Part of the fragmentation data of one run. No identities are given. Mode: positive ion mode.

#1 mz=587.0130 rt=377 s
133.0860: 44
217.1326: 40
226.1551: 74
229.1558: 33
230.1125: 68
254.1485: 38
263.1399: 42
360.1917: 100
473.2780: 79
558.0121: 33

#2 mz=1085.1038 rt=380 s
344.1813: 100
345.1862: 18
472.2382: 8
583.3249: 21
584.3290: 13
638.3453: 15
848.4518: 10
926.4956: 26
927.5024: 23
1032.6139: 12

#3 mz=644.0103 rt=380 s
130.0487: 12
133.0849: 13
167.0808: 100
185.0570: 13
195.0757: 80
229.1536: 11
245.0730: 10
262.1021: 15
641.2338: 14
642.2294: 11

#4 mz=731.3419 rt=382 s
212.1014: 17
229.1556: 100
230.1584: 19
245.1135: 78
344.1831: 34
376.1323: 19
437.2024: 19
440.2556: 18
536.2730: 32
583.3265: 40

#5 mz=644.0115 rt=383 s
167.0796: 61
177.1130: 20
195.0768: 100
229.1540: 23
262.1035: 25
302.1547: 18
353.1633: 24
381.1571: 27
641.2191: 25
644.0085: 29

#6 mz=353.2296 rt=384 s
120.0812: 21
121.0851: 10
126.0555: 11
151.1301: 7
188.1186: 8
193.1105: 13
197.0381: 8
233.1578: 10
351.2084: 8
353.2295: 100

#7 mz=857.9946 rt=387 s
342.1804: 11
376.2196: 8
409.2438: 6
473.2733: 100
474.2779: 31
475.2792: 6
519.2957: 5
572.3383: 7
638.3487: 8
848.4474: 6

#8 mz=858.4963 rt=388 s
229.1563: 4
342.1801: 7
376.2237: 6
409.2472: 7
473.2757: 100
474.2797: 32
475.2744: 8
551.2509: 5
572.3500: 7
638.3478: 11

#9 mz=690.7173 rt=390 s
133.0873: 43
177.1114: 29
212.1023: 20
227.0658: 59
229.1567: 100
230.1584: 22
245.1140: 81
343.1923: 23
440.2477: 36
534.2198: 19

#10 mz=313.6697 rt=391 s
116.0680: 7
178.0649: 9
206.0565: 22
207.0571: 5
217.0693: 4
255.1180: 4
273.1349: 100
274.1410: 10
301.1267: 11
302.1340: 4

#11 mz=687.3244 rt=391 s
133.0858: 69
167.0810: 15
177.1130: 41
212.1033: 28
229.1553: 100
230.1599: 21
244.1300: 19
440.2502: 34
441.2513: 16
534.2182: 18

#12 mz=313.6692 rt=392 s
116.0713: 21
156.1040: 4
178.0595: 9
205.0702: 5
206.0553: 32
211.1429: 3
255.1234: 4
273.1345: 100
274.1371: 14
301.1295: 15

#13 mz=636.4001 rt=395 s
131.0730: 16
133.0855: 100
147.1024: 22
173.1175: 18
177.1124: 92
191.1295: 22
195.1105: 20
215.1368: 21
221.1381: 15
229.1516: 18

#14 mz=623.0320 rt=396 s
393.9702: 19
413.9771: 14
415.9732: 15
455.9891: 21
475.9939: 25
477.9906: 35
540.0066: 100
541.0099: 13
558.0161: 31
623.0317: 95

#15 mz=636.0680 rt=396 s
133.0870: 100
173.1168: 18
175.0964: 20
177.1117: 61
191.1274: 16
199.0963: 16
221.1388: 20
229.1578: 23
235.1525: 16
239.1495: 16

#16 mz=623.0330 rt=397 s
331.9541: 13
393.9705: 22
413.9764: 15
415.9714: 14
455.9868: 17
475.9923: 25
477.9890: 36
540.0057: 100
558.0162: 36
623.0316: 98

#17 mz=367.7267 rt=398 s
147.0769: 17
154.1228: 100
155.1308: 10
169.1339: 7
182.1168: 70
227.1001: 9
244.1279: 32
267.2055: 27
295.2001: 36
296.2075: 8

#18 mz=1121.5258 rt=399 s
230.1159: 4
337.2280: 5
342.1745: 2
365.2172: 7
594.3244: 5
595.3272: 5
1007.4792: 3
1104.4979: 8
1105.5077: 8
1121.5275: 100

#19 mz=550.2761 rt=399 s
103.0787: 14
133.0854: 62
155.0825: 17
177.1119: 44
183.1485: 22
230.1149: 100
252.1351: 16
337.2236: 42
359.1593: 28
365.2174: 16

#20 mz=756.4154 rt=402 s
133.0859: 72
176.0376: 100
177.1118: 55
201.1243: 50
229.1176: 35
247.0756: 71
264.1030: 42
344.1798: 50
375.1332: 47
490.1588: 81

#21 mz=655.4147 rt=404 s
129.0895: 21
131.0718: 14
131.0883: 16
133.0860: 100
147.1016: 23
173.1158: 17
177.1129: 63
221.1365: 19
244.1303: 29
245.1120: 17

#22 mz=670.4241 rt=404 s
101.0628: 14
129.0928: 18
133.0853: 100
146.0954: 15
173.1162: 13
177.1117: 69
191.1281: 30
199.0931: 14
221.1376: 24
473.2764: 14

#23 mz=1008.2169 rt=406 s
244.0952: 23
245.1140: 24
264.1010: 24
274.0922: 26
375.1335: 22
490.1607: 100
491.1617: 25
603.2421: 81
604.2459: 21
1008.2171: 22

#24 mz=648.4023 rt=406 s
129.0911: 21
131.0878: 12
133.0853: 100
147.1009: 18
177.1122: 91
180.1066: 13
191.1262: 13
199.0933: 18
221.1398: 14
244.1282: 40

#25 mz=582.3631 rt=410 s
124.0806: 12
133.0858: 100
134.0890: 16
146.0939: 12
147.1015: 18
177.1115: 53
186.1231: 13
191.1279: 17
221.1377: 15
235.1530: 12

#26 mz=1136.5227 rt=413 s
284.1233: 28
397.2086: 39
496.2778: 23
610.3181: 22
709.3907: 28
825.4324: 46
923.4119: 100
924.4109: 46
1038.5536: 25
1136.5171: 92

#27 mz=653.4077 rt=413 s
133.0857: 20
146.0937: 4
147.0767: 7
153.1016: 4
177.1121: 10
191.1289: 4
244.1293: 100
245.1320: 11
309.1804: 23
310.1855: 4

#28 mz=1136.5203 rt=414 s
284.1251: 30
397.2063: 51
496.2736: 46
673.3465: 33
825.4330: 60
826.4330: 35
923.4103: 100
924.4109: 42
1038.5448: 35
1136.5215: 96

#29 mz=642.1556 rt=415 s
102.0677: 17
131.0875: 19
133.0859: 100
146.0936: 15
147.1008: 17
177.1117: 62
191.1271: 17
199.0951: 15
221.1385: 16
235.1542: 19

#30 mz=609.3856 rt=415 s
131.0890: 18
133.0857: 100
146.0942: 18
147.1014: 24
175.1147: 15
177.1116: 79
191.1266: 25
209.1260: 15
280.1439: 52
308.1385: 16

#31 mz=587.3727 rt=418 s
102.0670: 13
131.0891: 11
133.0859: 100
147.1018: 25
175.1131: 11
177.1130: 62
180.1054: 12
191.1286: 25
199.0940: 13
221.1375: 13

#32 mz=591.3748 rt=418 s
131.0893: 17
133.0860: 100
146.0943: 18
173.1161: 17
175.1132: 16
177.1116: 73
191.1276: 28
221.1388: 17
235.1507: 12
421.2391: 14

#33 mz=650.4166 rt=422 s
129.0919: 15
131.0876: 17
133.0860: 100
146.0949: 17
147.1013: 24
177.1132: 49
191.1273: 15
212.1029: 27
229.1548: 47
440.2489: 19

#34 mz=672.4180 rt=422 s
131.0879: 19
133.0860: 100
147.1002: 21
168.1072: 15
173.1170: 17
175.1152: 15
177.1119: 83
191.1279: 31
221.1384: 19
473.2741: 17

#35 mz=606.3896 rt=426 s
129.0898: 17
131.0884: 11
133.0853: 100
147.1020: 12
173.1176: 12
177.1118: 59
191.1281: 19
199.0934: 13
221.1380: 14
235.1527: 16

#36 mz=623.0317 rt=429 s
133.0859: 13
393.9716: 24
415.9705: 15
455.9857: 20
475.9924: 26
477.9899: 45
540.0049: 98
541.0110: 14
558.0162: 40
623.0307: 100

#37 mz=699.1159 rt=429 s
129.0922: 14
131.0883: 14
133.0861: 100
146.0939: 12
147.1003: 34
173.1153: 11
177.1118: 52
191.1280: 23
221.1385: 15
235.1530: 14

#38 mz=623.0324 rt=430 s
133.0862: 16
393.9702: 22
413.9764: 14
455.9868: 21
475.9915: 24
477.9893: 40
540.0057: 100
541.0081: 13
558.0173: 36
623.0298: 94

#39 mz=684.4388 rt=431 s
129.0909: 22
131.0870: 12
133.0860: 100
134.0888: 12
147.1001: 18
177.1123: 62
191.1281: 33
199.0946: 11
221.1369: 15
235.1532: 13

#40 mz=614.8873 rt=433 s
101.0610: 21
133.0859: 100
147.1036: 35
151.0862: 18
177.1118: 73
180.1046: 20
191.1274: 55
199.0942: 21
205.1438: 19
235.1525: 26

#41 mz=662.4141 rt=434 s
129.0909: 15
133.0860: 100
146.0946: 18
147.1010: 20
177.1122: 55
180.1056: 13
191.1274: 29
199.0917: 14
221.1400: 18
235.1535: 16

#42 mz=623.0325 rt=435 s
331.9538: 12
393.9700: 21
413.9765: 15
415.9708: 13
455.9865: 20
475.9931: 20
477.9894: 40
540.0060: 100
558.0167: 32
623.0315: 98

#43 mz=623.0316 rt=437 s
331.9531: 11
393.9708: 22
413.9774: 14
415.9716: 11
455.9878: 20
475.9950: 22
477.9886: 44
540.0060: 100
558.0175: 40
623.0326: 98

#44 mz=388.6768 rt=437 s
136.0750: 55
141.0666: 7
159.0782: 23
193.0951: 11
197.1281: 67
203.1032: 100
204.1069: 8
225.1236: 11
340.1508: 14
366.1675: 7

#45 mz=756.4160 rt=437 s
133.0862: 100
147.1027: 39
176.0385: 37
177.1126: 82
201.1235: 60
229.1187: 44
231.0814: 49
247.0724: 40
474.1662: 36
490.1604: 46

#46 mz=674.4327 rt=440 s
101.0606: 16
103.0756: 14
129.0905: 14
133.0857: 100
147.1012: 22
177.1129: 69
191.1280: 43
221.1376: 13
229.1557: 15
235.1544: 14

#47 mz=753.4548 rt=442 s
129.1017: 16
133.0863: 13
182.1172: 12
201.1233: 19
231.0797: 15
253.1908: 13
281.1847: 13
376.2232: 13
473.2744: 100
474.2776: 29

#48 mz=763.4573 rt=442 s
129.0932: 25
133.0861: 100
147.1017: 28
177.1125: 76
191.1277: 38
199.0911: 24
235.1517: 24
302.1511: 42
330.1480: 58
443.2340: 24

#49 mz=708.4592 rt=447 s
101.0614: 14
129.0932: 12
133.0853: 100
147.1015: 48
161.1155: 16
173.1176: 21
177.1118: 60
191.1277: 33
205.1418: 14
249.1678: 12

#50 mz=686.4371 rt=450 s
129.0922: 23
133.0861: 100
147.1025: 37
173.1156: 25
177.1111: 65
191.1277: 64
205.1423: 30
229.1559: 37
360.1936: 35
391.2310: 22

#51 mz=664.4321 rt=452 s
133.0855: 86
147.1018: 37
177.1120: 43
191.1279: 33
220.1523: 14
221.1385: 17
239.1527: 13
437.1927: 100
438.1931: 14
491.2829: 13

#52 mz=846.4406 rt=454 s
119.0857: 50
120.0893: 7
129.0539: 4
135.0804: 23
147.0648: 5
281.1385: 15
415.2118: 43
416.2163: 10
437.1934: 100
438.1977: 4

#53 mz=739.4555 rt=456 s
133.0872: 54
147.1068: 21
176.0374: 31
177.1123: 38
247.0768: 52
332.1632: 35
360.1602: 46
437.1939: 100
438.1988: 43
473.2768: 23

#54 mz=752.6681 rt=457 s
133.0861: 10
200.1001: 8
244.0915: 8
248.1064: 9
256.1421: 8
302.1732: 9
417.1782: 16
437.1935: 100
438.1984: 14
474.1671: 7

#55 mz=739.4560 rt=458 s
133.0856: 16
176.0370: 43
177.1132: 17
247.0747: 100
332.1631: 48
360.1600: 69
361.1620: 19
437.1945: 63
438.1986: 23
459.2263: 18

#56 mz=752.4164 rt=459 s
133.0855: 21
211.1410: 12
231.0801: 47
244.0934: 13
256.1402: 12
341.1312: 13
417.1778: 41
437.1939: 100
438.1934: 23
474.1610: 23

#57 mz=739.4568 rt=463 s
129.1016: 19
176.0381: 31
218.1493: 15
219.0807: 20
247.0744: 100
248.0761: 13
332.1644: 55
360.1580: 62
361.1630: 15
459.2267: 14

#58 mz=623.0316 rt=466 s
331.9539: 14
393.9693: 22
413.9773: 16
415.9721: 14
455.9861: 19
475.9929: 28
477.9890: 36
540.0049: 100
558.0156: 34
623.0316: 98

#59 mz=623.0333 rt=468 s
393.9695: 24
413.9758: 14
415.9749: 15
455.9872: 22
475.9931: 22
477.9892: 45
540.0063: 100
541.0077: 12
558.0167: 34
623.0322: 93

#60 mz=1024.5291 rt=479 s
245.1114: 60
295.1636: 76
373.1738: 22
392.2195: 58
511.2919: 21
539.2849: 100
540.2878: 32
583.3270: 29
652.3705: 57
780.4240: 29

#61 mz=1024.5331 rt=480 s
245.1131: 55
295.1651: 100
314.1845: 27
392.2190: 70
511.2890: 33
539.2830: 100
540.2919: 32
583.3183: 63
584.3292: 27
652.3694: 48

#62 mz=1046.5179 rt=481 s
245.1074: 4
274.1008: 6
341.1827: 6
364.1907: 8
530.2487: 5
594.3307: 4
828.4385: 5
849.4001: 4
926.4924: 5
1046.5178: 100

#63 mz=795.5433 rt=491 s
147.1046: 5
203.1042: 10
411.1898: 7
459.1844: 26
460.2002: 4
528.2073: 10
557.1943: 4
574.2088: 13
711.2971: 5
795.5447: 100

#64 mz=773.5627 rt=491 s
136.0777: 36
159.0758: 22
187.0794: 15
197.1264: 13
203.1012: 100
340.1506: 15
383.1914: 18
411.1855: 81
546.2488: 19
574.2631: 12

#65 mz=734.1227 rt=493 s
130.0884: 26
147.1124: 46
218.1541: 30
220.1555: 23
231.0822: 73
254.1469: 22
316.1728: 54
317.1704: 22
344.1641: 100
345.1641: 24

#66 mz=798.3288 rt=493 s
184.0769: 7
441.1821: 6
459.1897: 24
460.1820: 8
528.2054: 6
574.2135: 13
711.3121: 10
795.5460: 82
796.5489: 47
798.3256: 100

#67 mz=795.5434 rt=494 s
203.1040: 7
217.1283: 3
244.1289: 4
383.1931: 6
411.1874: 12
441.1788: 4
459.1807: 12
556.2048: 5
574.2113: 13
795.5430: 100

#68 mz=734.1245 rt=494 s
129.1017: 30
147.1101: 14
231.0819: 51
254.1499: 16
272.1591: 21
316.1703: 51
344.1666: 100
345.1673: 21
443.2366: 22
478.3042: 21

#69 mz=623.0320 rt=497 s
393.9714: 23
413.9778: 12
415.9732: 14
455.9870: 21
475.9936: 24
477.9897: 36
540.0063: 99
541.0125: 12
558.0164: 28
623.0332: 100

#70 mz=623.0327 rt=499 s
393.9708: 18
413.9776: 14
415.9722: 15
455.9859: 20
475.9932: 24
477.9885: 40
540.0054: 100
541.0068: 14
558.0149: 34
623.0317: 97

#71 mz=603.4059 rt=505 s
136.0747: 5
176.1312: 4
177.1071: 3
183.1527: 3
199.0645: 4
229.1532: 3
264.1819: 4
316.1568: 3
378.1268: 3
603.4113: 100

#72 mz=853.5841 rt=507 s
119.0890: 2
211.1481: 2
213.0828: 2
228.1051: 3
229.1557: 3
240.1296: 3
245.1154: 3
308.1953: 2
380.1711: 2
853.5860: 100

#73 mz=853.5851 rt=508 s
175.1335: 3
176.0658: 3
187.1050: 3
230.1117: 5
275.0933: 2
370.1581: 2
434.1451: 2
473.2794: 3
587.5521: 2
853.5868: 100

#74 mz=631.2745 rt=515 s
130.0498: 12
183.0884: 12
184.0747: 16
188.0734: 8
229.0962: 100
230.1020: 20
241.0832: 18
255.1500: 9
258.1095: 16
365.1369: 15

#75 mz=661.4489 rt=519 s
103.1258: 1
201.0685: 1
245.1135: 1
259.1085: 1
263.1292: 1
277.1035: 1
351.2337: 1
365.1431: 2
619.4125: 1
661.4507: 100

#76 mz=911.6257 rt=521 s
118.0943: 3
157.1231: 2
173.0954: 3
315.0963: 4
380.2358: 3
441.2274: 2
473.2852: 2
489.2273: 2
909.3958: 3
911.6240: 100

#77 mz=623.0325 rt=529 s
331.9543: 13
393.9699: 24
413.9773: 16
415.9734: 17
455.9874: 19
475.9942: 21
477.9892: 41
540.0059: 100
558.0159: 29
623.0327: 96

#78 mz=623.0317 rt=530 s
331.9541: 14
393.9709: 21
413.9768: 16
415.9727: 14
455.9872: 21
475.9943: 21
477.9898: 38
540.0057: 97
558.0164: 34
623.0323: 100

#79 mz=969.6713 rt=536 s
161.0858: 2
178.1111: 2
257.0360: 2
276.1244: 3
326.2076: 3
598.2800: 2
604.2333: 2
926.4272: 2
967.6730: 3
969.6718: 100

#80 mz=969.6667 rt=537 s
118.0906: 5
230.1122: 3
233.1754: 4
234.1749: 4
273.2106: 3
362.1183: 3
507.2269: 4
553.2800: 3
967.6357: 5
969.6651: 100

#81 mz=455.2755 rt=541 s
147.0825: 3
185.0686: 3
190.1230: 3
190.1423: 2
199.0846: 5
213.0679: 3
226.1431: 5
295.1435: 3
369.1229: 12
455.2769: 100

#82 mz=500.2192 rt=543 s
132.1025: 11
136.0618: 6
166.0790: 7
170.0624: 5
227.0840: 5
261.0667: 15
311.1553: 5
369.1248: 100
370.1302: 25
461.2784: 9

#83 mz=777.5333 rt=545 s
110.0811: 1
133.0927: 1
177.1096: 1
265.1674: 1
407.2380: 1
412.2527: 1
735.4745: 1
775.3464: 1
777.5333: 100

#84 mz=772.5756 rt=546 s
115.0778: 32
133.0851: 20
157.1223: 100
158.1236: 16
173.1187: 10
215.1602: 13
221.1441: 11
282.1531: 8
309.1880: 9
772.5740: 11

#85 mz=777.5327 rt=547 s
157.1205: 1
373.1801: 1
777.5332: 100

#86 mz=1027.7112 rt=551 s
121.0368: 3
192.0831: 2
229.1505: 2
315.2361: 2
326.0554: 3
421.2063: 3
491.1989: 3
537.1682: 2
1025.6921: 5
1027.7122: 100

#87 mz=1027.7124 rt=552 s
121.1003: 3
222.2006: 3
234.1780: 6
314.1988: 3
342.1962: 3
490.2413: 3
525.2765: 3
621.1789: 3
1025.6913: 3
1027.7097: 100

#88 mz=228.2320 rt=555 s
95.0592: 4
122.0975: 5
126.0548: 4
130.1220: 8
148.0881: 27
169.0721: 5
181.0969: 5
183.0915: 100
184.0984: 7
228.2328: 61

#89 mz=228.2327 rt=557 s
114.0903: 7
124.0878: 23
148.0871: 29
151.0514: 6
181.1003: 10
182.1523: 10
183.0923: 100
184.0988: 11
226.1092: 7
228.2333: 27

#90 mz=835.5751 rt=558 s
157.1223: 1
835.5749: 100

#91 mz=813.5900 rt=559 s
99.0795: 8
115.0750: 17
117.0886: 23
157.1235: 100
158.1272: 21
175.1360: 8
184.0766: 8
215.1650: 16
221.1397: 9
244.1282: 8

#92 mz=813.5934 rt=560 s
99.0790: 8
115.0727: 30
117.0901: 10
133.0882: 11
147.0861: 6
157.1229: 100
177.1117: 9
215.1636: 11
282.1330: 6
341.2060: 7

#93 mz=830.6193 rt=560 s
115.0781: 14
157.1228: 100
158.1271: 7
173.1164: 6
175.1326: 12
215.1635: 36
233.1753: 9
251.1882: 7
273.2061: 6
355.1423: 6

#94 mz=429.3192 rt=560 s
97.0645: 3
147.1210: 6
155.0179: 3
171.0160: 6
213.1172: 3
233.0006: 2
253.0872: 3
256.1109: 3
280.1485: 3
429.3181: 100

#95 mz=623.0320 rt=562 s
331.9537: 13
393.9699: 24
413.9754: 14
415.9715: 13
455.9867: 22
475.9945: 24
477.9892: 39
540.0059: 99
558.0161: 39
623.0312: 100

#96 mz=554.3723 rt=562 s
133.0831: 10
223.0691: 13
233.1757: 14
245.1171: 8
255.1601: 7
282.2797: 12
321.2379: 8
551.6404: 9
552.3000: 12
554.3746: 100

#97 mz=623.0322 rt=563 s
331.9543: 13
393.9700: 22
413.9758: 14
415.9729: 14
455.9862: 17
475.9929: 22
477.9891: 37
540.0054: 97
558.0173: 32
623.0315: 100

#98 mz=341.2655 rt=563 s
97.0053: 6
97.0883: 5
140.0733: 6
145.0677: 10
179.0818: 8
202.0512: 6
238.1183: 5
280.2633: 5
298.2685: 5
341.2667: 100

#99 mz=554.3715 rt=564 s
117.0910: 18
175.1343: 16
282.2773: 5
291.2177: 6
331.2102: 5
371.2357: 5
389.2541: 5
551.3934: 5
551.6290: 7
554.3708: 100

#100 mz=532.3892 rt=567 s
117.0929: 52
157.1201: 18
175.1381: 20
199.0863: 17
229.1364: 17
232.9982: 21
235.0949: 21
461.2742: 21
489.2707: 40
532.3874: 100

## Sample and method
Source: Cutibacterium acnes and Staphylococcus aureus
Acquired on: maXis
Study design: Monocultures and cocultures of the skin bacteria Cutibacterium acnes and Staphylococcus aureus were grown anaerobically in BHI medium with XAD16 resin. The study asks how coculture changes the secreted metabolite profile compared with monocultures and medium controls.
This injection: material: culture XAD16 extract; setting: anaerobic; treatment: coculture; method: C18 reversed phase, maXis Q-TOF, ESI positive; strain: KPA171202 and JE2; extract: methanol-water (4:1); medium: BHI with XAD16
Title: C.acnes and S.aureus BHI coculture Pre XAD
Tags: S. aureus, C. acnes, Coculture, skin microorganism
